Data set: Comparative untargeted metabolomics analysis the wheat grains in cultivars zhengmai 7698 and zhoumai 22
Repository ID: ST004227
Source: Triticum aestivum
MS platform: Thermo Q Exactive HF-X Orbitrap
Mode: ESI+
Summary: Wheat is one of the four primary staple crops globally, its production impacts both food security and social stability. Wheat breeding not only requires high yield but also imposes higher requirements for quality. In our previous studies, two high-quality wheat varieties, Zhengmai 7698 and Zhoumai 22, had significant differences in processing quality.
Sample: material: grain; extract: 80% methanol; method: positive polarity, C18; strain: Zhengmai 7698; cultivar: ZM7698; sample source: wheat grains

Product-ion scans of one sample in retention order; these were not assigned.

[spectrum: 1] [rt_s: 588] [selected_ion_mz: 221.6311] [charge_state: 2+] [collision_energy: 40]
#mass	rel_int
55.0551	7
57.0705	6
58.0659	73
67.0549	52
69.0706	12
79.0546	5
81.0705	74
83.0861	11
90.9772	62
93.0701	4
95.0860	100
96.0809	8
96.0889	5
109.1015	56
110.1046	4
123.1171	22
137.1324	11
138.0914	8
148.0754	4
151.1483	7
160.0758	4
214.9424	13

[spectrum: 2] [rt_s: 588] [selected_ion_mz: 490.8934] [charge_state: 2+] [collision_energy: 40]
#mass	rel_int
71.0862	5
81.0705	5
85.1018	3
95.0861	6
98.9759	4
112.0284	16
131.0017	15
149.0123	9
170.9965	3
223.0491	10
231.1432	8
295.1949	8
313.2051	20
319.1947	17
320.1973	3
331.2161	5
337.2051	10
350.1691	22
350.2577	100
350.6700	10
350.7595	33
387.2419	6

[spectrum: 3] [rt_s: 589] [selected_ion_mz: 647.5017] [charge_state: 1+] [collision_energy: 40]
#mass	rel_int
84.9603	17
318.2107	9
320.2263	17
336.2213	16
338.2367	79
339.2383	4
356.2473	3
366.2317	100
367.2346	5

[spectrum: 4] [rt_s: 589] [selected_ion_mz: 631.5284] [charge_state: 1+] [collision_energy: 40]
#mass	rel_int
57.0703	5
112.0285	7
131.0015	5
300.9529	7
304.2498	6
313.2051	7
319.1954	5
320.2426	19
322.2591	51
338.2546	5
340.2695	47
350.1636	8
350.2551	100
350.7593	13
351.2558	8
354.2814	5
368.2645	40
369.2638	4
382.2792	7
490.2864	14
490.7885	9
491.2845	5

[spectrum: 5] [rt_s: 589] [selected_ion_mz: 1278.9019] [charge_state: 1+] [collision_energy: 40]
#mass	rel_int
98.9848	4
104.1074	18
125.0001	21
184.0735	100
185.0774	7
300.9698	5
496.3398	12
497.3426	6
782.5697	8
783.5734	16
784.5878	4
1278.9060	8

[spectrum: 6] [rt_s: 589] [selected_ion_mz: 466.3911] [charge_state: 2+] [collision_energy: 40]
#mass	rel_int
71.0861	5
95.0859	4
131.0016	21
149.0121	13
169.6219	4
206.6406	7
282.2787	4
295.1942	4
313.2048	13
320.2259	5
325.7548	100
326.2567	33
331.2157	3
338.2364	15
466.3922	9

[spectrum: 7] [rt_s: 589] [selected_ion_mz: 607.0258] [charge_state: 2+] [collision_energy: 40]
#mass	rel_int
95.0859	4
104.1073	14
112.9911	3
131.0016	22
149.0122	14
160.6166	4
169.6220	7
206.6405	10
282.2787	3
295.1935	5
301.2521	5
313.2048	18
320.2252	6
325.7549	100
326.2566	25
331.2148	5
338.2365	19
412.2748	5
466.3909	44
466.8928	18

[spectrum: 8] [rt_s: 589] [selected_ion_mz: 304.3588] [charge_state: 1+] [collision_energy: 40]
#mass	rel_int
216.0016	32
216.0347	100
300.9505	36

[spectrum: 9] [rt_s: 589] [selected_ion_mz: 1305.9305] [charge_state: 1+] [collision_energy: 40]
#mass	rel_int
98.9846	4
104.1074	14
125.0000	19
184.0734	100
185.0771	6
522.3555	15
523.3582	4
783.5726	5
784.5827	23
1305.9303	12

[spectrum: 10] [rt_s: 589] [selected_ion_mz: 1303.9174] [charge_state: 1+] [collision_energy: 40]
#mass	rel_int
98.9846	4
104.1074	16
125.0000	20
184.0734	100
522.3557	19
782.5693	27
1303.9188	10

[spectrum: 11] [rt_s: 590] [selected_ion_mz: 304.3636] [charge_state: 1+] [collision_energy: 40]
#mass	rel_int
300.9567	100

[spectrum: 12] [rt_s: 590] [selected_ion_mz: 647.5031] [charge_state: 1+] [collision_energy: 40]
#mass	rel_int
84.9603	19
318.2104	10
320.2260	20
336.2210	14
338.2366	77
339.2401	5
366.2316	100
367.2353	6

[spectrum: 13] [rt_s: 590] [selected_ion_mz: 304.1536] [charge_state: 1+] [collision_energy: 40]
#mass	rel_int
216.0304	100
300.9589	50

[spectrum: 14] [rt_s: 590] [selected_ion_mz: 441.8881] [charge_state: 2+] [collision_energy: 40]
#mass	rel_int
160.6164	23
161.1181	4
169.6215	48
170.1233	7
176.6295	4
178.6269	14
301.2516	100
301.7534	34
302.2550	3
441.8877	8

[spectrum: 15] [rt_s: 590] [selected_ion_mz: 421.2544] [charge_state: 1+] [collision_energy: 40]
#mass	rel_int
56.9641	3
86.0998	4
90.9727	19
90.9800	39
104.1104	8
112.9945	6
131.0052	4
184.0777	15
213.8827	13
240.1004	4
281.1564	21
300.9722	3
339.2188	5
353.2661	100
354.2697	11

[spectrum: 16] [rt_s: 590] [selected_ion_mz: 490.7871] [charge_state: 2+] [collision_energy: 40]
#mass	rel_int
81.0705	13
85.0290	11
95.0860	14
97.0289	10
98.9758	16
110.9757	11
112.0284	16
131.0017	17
149.0123	11
158.9967	10
170.9966	13
223.0492	9
231.1432	9
313.2052	19
319.1945	72
320.1978	13
337.2050	40
350.1671	95
350.2574	100
350.6689	33
350.7592	33
490.7886	90

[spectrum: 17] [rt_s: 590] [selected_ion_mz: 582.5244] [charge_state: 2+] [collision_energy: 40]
#mass	rel_int
160.6168	24
169.6220	44
170.1238	5
176.6298	3
178.6274	12
301.2524	100
301.7543	25
441.8885	41
442.3901	14

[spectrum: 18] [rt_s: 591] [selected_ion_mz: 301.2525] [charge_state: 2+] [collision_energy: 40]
#mass	rel_int
56.9656	4
129.5726	2
160.6168	25
161.1185	4
169.6220	66
170.1238	8
176.6301	7
178.6274	23
179.1289	3
301.2524	100
338.2368	2

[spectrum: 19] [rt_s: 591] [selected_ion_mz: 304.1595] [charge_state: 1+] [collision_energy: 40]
#mass	rel_int
215.4889	100
300.9741	33

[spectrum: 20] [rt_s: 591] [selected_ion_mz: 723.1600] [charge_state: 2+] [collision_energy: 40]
#mass	rel_int
146.9816	4
160.6168	22
169.6221	44
170.1243	6
176.6302	4
178.6273	14
301.2526	100
301.7544	24
441.8885	61
442.3903	30
599.4985	4

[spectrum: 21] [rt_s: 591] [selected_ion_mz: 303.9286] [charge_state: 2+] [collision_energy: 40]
#mass	rel_int
213.4319	23
213.4577	100
300.9668	31

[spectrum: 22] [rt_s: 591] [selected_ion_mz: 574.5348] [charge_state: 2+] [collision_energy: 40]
#mass	rel_int
81.0704	5
83.0860	3
95.0860	5
170.6387	6
293.2638	53
293.7653	16
302.2690	61
302.7706	18
304.2483	4
309.2769	6
311.2745	8
320.2436	5
322.2591	19
323.2612	4
340.2696	10
433.8996	100
434.4012	49
434.9010	7
442.9050	15
443.4067	6
454.4122	4
574.5377	36

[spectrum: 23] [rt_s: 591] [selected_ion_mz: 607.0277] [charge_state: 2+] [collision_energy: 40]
#mass	rel_int
95.0861	4
104.1074	14
112.9913	4
131.0016	23
149.0122	18
160.6167	3
169.6220	7
206.6407	12
213.4481	12
282.2790	5
295.1941	4
301.2530	5
313.2050	16
320.2254	6
325.7551	100
326.2571	29
331.2165	4
338.2369	18
346.2676	3
412.2745	6
466.3912	46
466.8930	27

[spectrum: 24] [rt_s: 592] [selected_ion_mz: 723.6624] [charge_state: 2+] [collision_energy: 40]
#mass	rel_int
146.9813	4
160.6169	20
161.1181	4
169.6222	44
170.1238	9
176.6306	3
178.6274	16
215.4704	5
215.4968	4
301.2527	100
301.7544	38
302.2546	5
441.8887	61
442.3901	36
442.8924	8
599.4969	4

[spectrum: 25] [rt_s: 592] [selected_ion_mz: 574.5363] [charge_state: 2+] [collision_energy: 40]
#mass	rel_int
81.0705	5
95.0861	5
170.6387	6
293.2640	56
293.7654	18
302.2691	67
302.7708	24
304.2491	3
309.2777	8
311.2745	10
320.2438	6
322.2592	20
323.2607	4
340.2700	11
433.8998	100
434.4011	46
434.9010	6
442.9054	16
443.4065	7
449.9131	4
454.4143	4
574.5378	35

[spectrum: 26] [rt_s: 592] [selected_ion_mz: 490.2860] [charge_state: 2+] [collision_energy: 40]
#mass	rel_int
69.0706	4
73.0291	5
81.0705	8
85.0290	7
91.0395	5
95.0860	7
97.0289	6
98.9758	9
110.9757	5
112.0285	4
131.0018	5
158.9968	6
170.9966	7
313.2050	5
319.1945	41
320.1983	6
337.2050	27
337.2724	4
350.1671	60
350.2573	27
350.6685	16
490.2868	100

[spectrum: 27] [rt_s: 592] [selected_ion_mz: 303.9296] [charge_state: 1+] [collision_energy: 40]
#mass	rel_int
216.0218	100
216.0616	92

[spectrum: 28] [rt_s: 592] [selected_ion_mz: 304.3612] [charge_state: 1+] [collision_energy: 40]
#mass	rel_int
213.7668	100
213.7931	55
300.9840	21

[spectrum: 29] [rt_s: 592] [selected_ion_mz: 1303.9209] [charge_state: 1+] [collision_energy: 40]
#mass	rel_int
98.9846	4
104.1074	15
125.0000	20
184.0734	100
522.3557	18
782.5690	26
1303.9198	10

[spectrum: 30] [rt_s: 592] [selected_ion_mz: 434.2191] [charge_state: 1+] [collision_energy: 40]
#mass	rel_int
55.0551	4
152.9474	4
293.2641	10
293.7657	6
302.2690	12
302.7714	5
304.2611	100
305.2644	10
314.2776	5
322.2592	4
340.2701	4

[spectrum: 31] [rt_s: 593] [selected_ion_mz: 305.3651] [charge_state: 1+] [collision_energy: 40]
#mass	rel_int
59.9463	29
115.9611	29
189.8770	28
215.9931	100
216.0341	86
216.0674	33

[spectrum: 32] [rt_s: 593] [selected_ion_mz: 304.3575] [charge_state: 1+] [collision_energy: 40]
#mass	rel_int
216.0231	100
216.0558	36

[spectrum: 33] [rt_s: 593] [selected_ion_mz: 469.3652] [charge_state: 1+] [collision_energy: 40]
#mass	rel_int
213.9816	1
214.0106	3
214.0466	2
216.0131	1
216.0332	1
216.0532	1
300.9450	1
328.2556	1
437.2192	1
469.3672	100

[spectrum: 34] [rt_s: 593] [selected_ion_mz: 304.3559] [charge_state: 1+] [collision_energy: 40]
#mass	rel_int
304.1782	1
304.1947	1
304.2606	100
304.3260	1
304.3423	1

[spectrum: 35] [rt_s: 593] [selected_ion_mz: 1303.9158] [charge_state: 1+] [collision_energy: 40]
#mass	rel_int
98.9846	4
104.1074	15
125.0000	20
184.0733	100
522.3555	19
782.5690	27
1303.9181	9

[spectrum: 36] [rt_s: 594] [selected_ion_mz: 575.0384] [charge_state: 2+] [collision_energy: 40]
#mass	rel_int
81.0705	15
95.0861	14
109.1015	7
170.6386	7
293.2640	58
293.7654	27
294.2646	8
302.2692	69
302.7708	32
303.2703	9
309.2772	10
311.2746	9
320.2435	7
322.2594	26
323.2607	8
340.2699	11
433.8999	100
434.4014	67
434.9015	26
442.9053	14
443.4072	10
575.0388	36

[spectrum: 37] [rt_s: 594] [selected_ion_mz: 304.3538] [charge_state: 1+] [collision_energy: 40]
#mass	rel_int
216.0120	100
216.0542	93

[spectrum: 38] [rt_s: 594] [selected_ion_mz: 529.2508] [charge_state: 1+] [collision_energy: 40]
#mass	rel_int
124.9377	12
198.9744	94
437.2041	100
438.2085	4
461.2043	6
529.2515	85

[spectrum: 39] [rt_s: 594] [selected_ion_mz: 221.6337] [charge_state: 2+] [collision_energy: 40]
#mass	rel_int
55.0549	7
58.0659	100
67.0549	47
69.0706	14
74.0607	4
79.0548	5
81.0704	79
82.0736	4
83.0861	11
90.9771	65
95.0860	100
96.0810	10
96.0890	6
97.1014	5
109.1015	58
123.1170	26
137.1325	12
138.0917	12
148.0760	5
151.1482	6
165.1645	5
218.0928	5

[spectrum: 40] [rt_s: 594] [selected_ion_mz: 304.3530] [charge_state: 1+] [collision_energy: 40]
#mass	rel_int
214.5076	100
300.9538	21

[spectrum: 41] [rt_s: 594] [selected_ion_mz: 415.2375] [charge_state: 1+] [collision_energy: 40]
#mass	rel_int
56.9656	16
112.9912	4
119.0859	5
131.0017	5
295.1948	23
313.2049	100
314.2083	8
327.2206	6
331.2154	30
351.2566	3
369.2292	18
415.2350	29

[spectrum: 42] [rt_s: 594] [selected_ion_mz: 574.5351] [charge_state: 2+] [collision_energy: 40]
#mass	rel_int
81.0705	8
83.0860	5
95.0860	9
170.6384	6
214.0424	7
293.2638	60
293.7651	22
302.2689	80
302.7704	27
309.2770	10
311.2744	12
311.7761	5
320.2428	6
322.2591	27
323.2599	5
340.2692	13
433.8996	100
434.4010	53
434.9009	7
442.9053	18
443.4066	8
574.5372	51

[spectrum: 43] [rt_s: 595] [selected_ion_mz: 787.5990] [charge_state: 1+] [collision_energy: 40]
#mass	rel_int
60.0815	4
86.0970	22
87.1002	3
125.0000	19
184.0733	100
185.0771	16
186.0781	6
787.6058	3

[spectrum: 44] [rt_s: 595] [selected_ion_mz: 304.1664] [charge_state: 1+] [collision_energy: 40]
#mass	rel_int
300.9746	100

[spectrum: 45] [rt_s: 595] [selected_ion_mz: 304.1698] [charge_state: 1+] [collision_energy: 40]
#mass	rel_int
216.0257	100
300.9736	37

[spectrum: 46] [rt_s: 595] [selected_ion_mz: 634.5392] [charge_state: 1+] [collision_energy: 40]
#mass	rel_int
60.0451	4
63.9483	3
67.0548	4
80.9669	4
90.9771	16
122.9041	4
158.9647	7
216.1195	5
226.9528	20
300.9706	30
304.2615	28
324.2570	10
325.2608	6
342.2672	7
343.2703	7
352.2536	9
353.2657	100
362.9252	7
370.2668	7
547.9387	4

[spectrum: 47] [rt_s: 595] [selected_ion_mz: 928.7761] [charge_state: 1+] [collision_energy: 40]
#mass	rel_int
84.9602	12
198.9741	7
275.0286	4
300.9136	6
300.9748	14
318.2097	9
320.2264	21
336.2193	9
338.1942	7
338.2365	69
345.1511	4
366.2313	100
545.6500	4
711.0101	4
749.3228	4

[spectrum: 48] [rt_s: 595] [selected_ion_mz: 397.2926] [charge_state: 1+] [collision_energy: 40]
#mass	rel_int
84.9603	3
300.9505	1
318.2113	1
320.2259	2
336.2211	2
338.2365	7
366.2316	9
397.2923	100

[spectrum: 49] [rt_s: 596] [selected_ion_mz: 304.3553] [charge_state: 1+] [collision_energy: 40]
#mass	rel_int
216.0170	73
216.0441	100

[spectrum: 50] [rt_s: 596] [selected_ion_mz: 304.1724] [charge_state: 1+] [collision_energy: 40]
#mass	rel_int
300.9755	100

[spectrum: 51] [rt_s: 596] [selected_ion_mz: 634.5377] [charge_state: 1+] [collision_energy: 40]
#mass	rel_int
64.9879	4
74.8927	4
90.9771	21
105.1322	4
158.9646	10
226.9514	27
300.9676	33
304.2613	28
322.2493	5
324.2584	12
325.2608	13
342.2679	9
343.2713	10
352.2532	15
353.2657	100
362.9247	6
370.2633	12
371.2670	11

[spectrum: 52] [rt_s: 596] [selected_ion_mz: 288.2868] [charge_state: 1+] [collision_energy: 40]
#mass	rel_int
90.9771	58
220.9348	34
288.2873	100

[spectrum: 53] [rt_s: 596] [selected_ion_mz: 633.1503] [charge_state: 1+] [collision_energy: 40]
#mass	rel_int
300.9832	3
303.2360	2
305.2531	2
319.2294	2
320.2431	4
321.2451	5
322.2610	11
323.2614	19
324.2575	9
340.2698	9
341.2720	14
342.2691	8
350.2544	14
351.2563	23
352.2537	13
355.2898	1
368.2654	10
369.2680	15
370.2639	8
383.2843	3
387.2764	3
633.1503	100

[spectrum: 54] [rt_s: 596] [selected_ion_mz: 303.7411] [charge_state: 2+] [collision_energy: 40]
#mass	rel_int
216.0349	100
221.6527	49
221.6751	48

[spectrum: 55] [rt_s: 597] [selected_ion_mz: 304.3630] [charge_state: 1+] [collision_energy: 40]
#mass	rel_int
216.0308	100
300.9574	35

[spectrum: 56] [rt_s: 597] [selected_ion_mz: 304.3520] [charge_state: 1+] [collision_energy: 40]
#mass	rel_int
304.1785	1
304.1952	1
304.2606	100
304.3265	1
304.3430	1

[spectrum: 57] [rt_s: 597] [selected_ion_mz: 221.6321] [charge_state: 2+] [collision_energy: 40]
#mass	rel_int
55.0549	5
57.0704	4
58.0659	100
67.0549	32
69.0708	8
79.0546	4
81.0705	57
83.0859	6
90.9771	91
93.0701	4
95.0860	77
96.0809	9
96.0889	4
109.1015	41
123.1170	17
137.1330	8
138.0914	11
148.0755	7
160.0759	6
213.6962	13
213.7227	15
300.9524	7

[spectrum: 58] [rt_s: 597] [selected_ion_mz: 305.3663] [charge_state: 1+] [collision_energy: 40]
#mass	rel_int
162.2025	16
275.1655	15
300.9362	56
300.9802	100

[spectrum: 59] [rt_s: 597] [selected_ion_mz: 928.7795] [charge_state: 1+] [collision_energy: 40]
#mass	rel_int
84.9602	15
109.0806	5
300.8957	7
300.9547	26
301.0097	7
320.2278	21
325.2102	7
336.2205	14
338.2368	80
366.2318	100
627.4332	6
681.6267	6
709.9823	7

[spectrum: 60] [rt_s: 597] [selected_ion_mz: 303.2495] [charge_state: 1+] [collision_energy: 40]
#mass	rel_int
55.0551	6
76.0618	22
76.0675	19
103.9671	5
146.9554	5
170.1247	9
300.9387	13
300.9802	32
303.2506	100

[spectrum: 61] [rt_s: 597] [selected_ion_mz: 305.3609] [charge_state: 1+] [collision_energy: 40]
#mass	rel_int
92.8937	22
166.1710	21
215.9807	26
216.0138	100
257.8624	22
300.9556	27

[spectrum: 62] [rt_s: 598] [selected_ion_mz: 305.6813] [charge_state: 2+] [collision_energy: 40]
#mass	rel_int
54.5738	19
62.5013	46
64.6687	20
99.2357	20
112.7280	24
124.4441	21
222.3716	23
227.9479	22
244.6559	20
300.9410	65
300.9833	100
369.1533	23
477.1089	25

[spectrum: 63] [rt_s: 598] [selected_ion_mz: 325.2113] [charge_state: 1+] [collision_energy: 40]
#mass	rel_int
300.9689	1
325.2112	100
